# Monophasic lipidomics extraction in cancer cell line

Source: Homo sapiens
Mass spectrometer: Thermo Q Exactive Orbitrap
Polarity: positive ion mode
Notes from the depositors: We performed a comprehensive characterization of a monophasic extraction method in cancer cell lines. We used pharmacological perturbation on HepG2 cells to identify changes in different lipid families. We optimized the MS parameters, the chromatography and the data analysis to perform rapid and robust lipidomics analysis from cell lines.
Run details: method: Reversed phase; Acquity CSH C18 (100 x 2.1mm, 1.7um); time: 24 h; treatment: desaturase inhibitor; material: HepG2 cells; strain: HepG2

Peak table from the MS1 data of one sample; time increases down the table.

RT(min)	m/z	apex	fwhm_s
10.55	975.4053	2.9e5	6
10.55	669.6868	2.4e5	4
10.55	771.6384	2.2e5	4
10.56	552.5725	2.3e6	4
10.56	666.6056	8.3e5	7
10.56	680.6203	8.3e5	7
10.56	1024.7275	3.6e5	5
10.56	694.6353	3.5e5	7
10.56	981.4232	2.9e5	4
10.56	1101.3820	2.2e5	5
10.57	366.2643	3.0e6	126
10.57	708.6510	1.2e6	6
10.57	639.6765	9.4e5	4
10.57	380.2801	9.4e5	81
10.57	722.6667	4.3e5	6
10.57	653.6924	3.3e5	4
10.57	438.3796	2.9e5	133
10.58	492.4056	7.6e5	125
10.58	798.6820	3.0e5	6
10.59	812.7233	2.0e5	7
10.60	976.7306	2.1e6	5
10.60	998.7125	1.5e6	5
10.60	1118.6721	3.5e5	4
10.60	958.7197	1.9e5	5
10.62	772.6679	4.8e5	5
10.62	652.6256	3.4e5	4
10.62	373.9120	3.3e5	41
10.62	874.6705	2.2e5	5
10.62	794.6492	2.1e5	4
10.63	280.1626	2.9e6	133
10.63	748.5863	9.7e5	5
10.63	634.6145	5.7e5	5
10.63	265.1437	3.9e5	86
10.63	947.6603	3.5e5	6
10.63	770.5693	3.1e5	6
10.63	622.7847	2.8e5	8
10.64	774.6021	4.1e6	6
10.64	602.5879	3.2e6	5
10.64	721.7190	1.0e6	5
10.64	796.5841	9.9e5	6
10.64	642.5800	7.9e5	5
10.64	804.6491	7.5e5	6
10.64	974.7515	7.0e5	5
10.64	341.3054	6.1e5	6
10.64	849.6848	5.1e5	4
10.64	628.5521	4.6e5	8
10.64	996.7340	4.1e5	5
10.64	916.5427	4.0e5	6
10.64	626.6090	2.7e5	5
10.66	707.7033	2.8e6	5
10.66	665.6926	9.2e5	5
10.66	824.6533	5.7e5	5
10.66	960.7352	5.2e5	5
10.66	698.6303	3.7e5	6
10.66	679.7081	3.4e5	5
10.66	982.7175	3.2e5	5
10.66	664.6308	2.6e5	7
10.66	822.5970	1.9e5	4
10.67	695.7031	4.4e6	5
10.67	616.5645	3.3e6	6
10.67	792.6701	1.6e6	4
10.67	970.7171	1.4e6	5
10.67	800.6180	9.4e5	7
10.67	1188.1584	6.8e5	3
10.67	667.6718	5.8e5	5
10.67	711.6979	3.4e5	5
10.67	725.7125	3.3e5	6
10.67	629.5536	3.2e5	10
10.67	1055.6190	3.2e5	5
10.67	653.6592	2.8e5	5
10.67	782.6072	2.6e5	5
10.67	558.5614	2.6e5	5
10.67	736.5224	2.2e5	4
10.68	832.6637	4.4e6	5
10.68	948.7353	3.0e6	5
10.68	664.5885	1.9e6	9
10.68	837.6819	1.7e6	5
10.68	638.6173	1.5e6	5
10.68	935.6597	9.2e5	5
10.68	652.6368	6.3e5	4
10.68	565.5201	6.0e5	7
10.68	698.2555	5.8e5	5
10.68	707.6415	5.0e5	5
10.68	952.6229	3.8e5	5
10.68	957.6415	3.7e5	5
10.68	1153.5964	3.5e5	5
10.68	897.7874	3.4e5	5
10.68	1090.6762	3.1e5	5
10.68	823.6663	3.0e5	5
10.68	921.6433	2.7e5	6
10.68	848.6353	2.5e5	4
10.68	1175.5776	2.5e5	5
10.68	1008.7567	2.2e5	3
10.68	653.6307	2.0e5	9
10.68	650.6087	2.0e5	5
10.70	850.6324	7.9e5	5
10.71	600.5568	1.4e6	6
10.71	605.5125	7.7e5	8
10.71	650.5726	4.0e5	5
10.71	670.6347	2.3e5	7
10.73	766.6561	5.6e6	4
10.73	824.6170	2.6e6	4
10.73	926.6079	1.3e6	5
10.73	871.7717	1.1e6	5
10.73	668.5958	1.0e6	4
10.73	822.6240	8.5e5	4
10.73	604.6008	7.5e5	8
10.73	885.7874	5.0e5	4
10.73	846.5955	5.0e5	4
10.73	690.6515	4.9e5	4
10.73	714.6045	4.0e5	5
10.73	1046.5670	3.8e5	5
10.73	623.6134	3.6e5	7
10.73	840.6904	3.3e5	5
10.73	1018.5681	3.2e5	4
10.73	931.6261	2.7e5	4
10.73	1029.6031	2.5e5	4
10.73	704.6674	2.4e5	3
10.73	843.7417	2.3e5	4
10.74	733.7194	3.5e6	5
10.74	628.6035	3.3e6	4
10.74	747.7352	1.2e6	4
10.74	909.6441	6.0e5	5
10.74	812.6682	3.3e5	3
10.74	1144.5448	2.7e5	5
10.74	966.5590	1.9e5	5
10.75	830.6638	7.0e5	11
10.75	876.6851	4.1e5	6
10.75	303.2257	2.4e5	41
10.77	664.6346	3.4e5	5
10.77	947.6612	2.3e5	5
10.78	602.5882	5.3e6	5
10.78	707.7036	4.3e6	5
10.78	721.7193	1.9e6	5
10.78	846.6738	1.5e6	6
10.78	642.5805	1.4e6	5
10.78	849.6830	4.7e5	5
10.79	960.7358	3.1e6	5
10.79	982.7175	1.9e6	5
10.79	850.6754	8.6e5	5
10.79	1102.6768	4.1e5	5
10.79	804.6489	3.2e5	5
10.79	894.6948	2.7e5	7
10.79	942.7238	2.2e5	5
10.80	826.6690	9.3e5	7
10.80	1152.8002	3.1e5	5
10.80	1174.7820	2.3e5	5
10.81	992.7610	2.1e5	5
10.82	811.6873	4.7e5	5
10.83	823.6667	2.4e6	5
10.83	921.6446	1.7e6	5
10.83	943.6260	7.0e5	5
10.83	856.6801	6.6e5	7
10.83	1041.6038	5.8e5	5
10.83	1161.5631	4.7e5	5
10.83	1139.5813	4.5e5	5
10.83	1035.5869	2.3e5	5
10.83	833.7110	2.0e5	5
10.84	800.6552	1.4e6	6
10.84	565.5201	8.5e5	5
10.84	1133.5643	2.1e5	5
10.86	605.5129	1.8e6	5
10.86	600.5577	1.6e6	5
10.86	840.6920	6.0e5	5
10.86	670.6357	4.6e5	6
10.86	725.4724	2.7e5	5
10.86	621.4872	2.4e5	5
10.86	846.6235	2.0e5	15
10.87	669.5444	6.9e5	6
10.87	862.6736	4.3e5	5
10.87	832.6226	3.1e5	5
10.87	628.5525	2.7e5	6
10.87	522.4443	2.1e5	5
10.88	626.5733	2.5e6	6
10.88	631.5286	1.8e6	6
10.88	591.5363	6.9e5	7
10.88	430.8626	3.1e5	41
10.88	647.5025	2.8e5	6
10.88	751.4886	2.6e5	6
10.88	812.7233	2.1e5	10
10.88	578.8221	2.0e5	22
10.90	776.6546	9.6e5	5
10.92	814.6779	2.1e6	5
10.92	836.6597	1.7e6	4
10.92	782.6076	1.5e6	4
10.92	652.5892	8.4e5	7
10.92	796.6675	8.3e5	4
10.92	657.5443	5.2e5	6
10.92	804.5894	3.5e5	4
10.92	690.6047	3.0e5	8
10.92	617.5514	2.3e5	5
10.92	956.6191	2.0e5	4
10.93	829.7178	1.2e6	5
10.93	608.5992	8.6e5	5
10.93	709.7195	7.4e5	4
10.93	644.5967	3.7e5	4
10.93	812.6185	3.6e5	6
10.93	590.5888	3.4e5	5
10.93	824.7014	2.7e5	4
10.93	734.7756	2.2e5	7
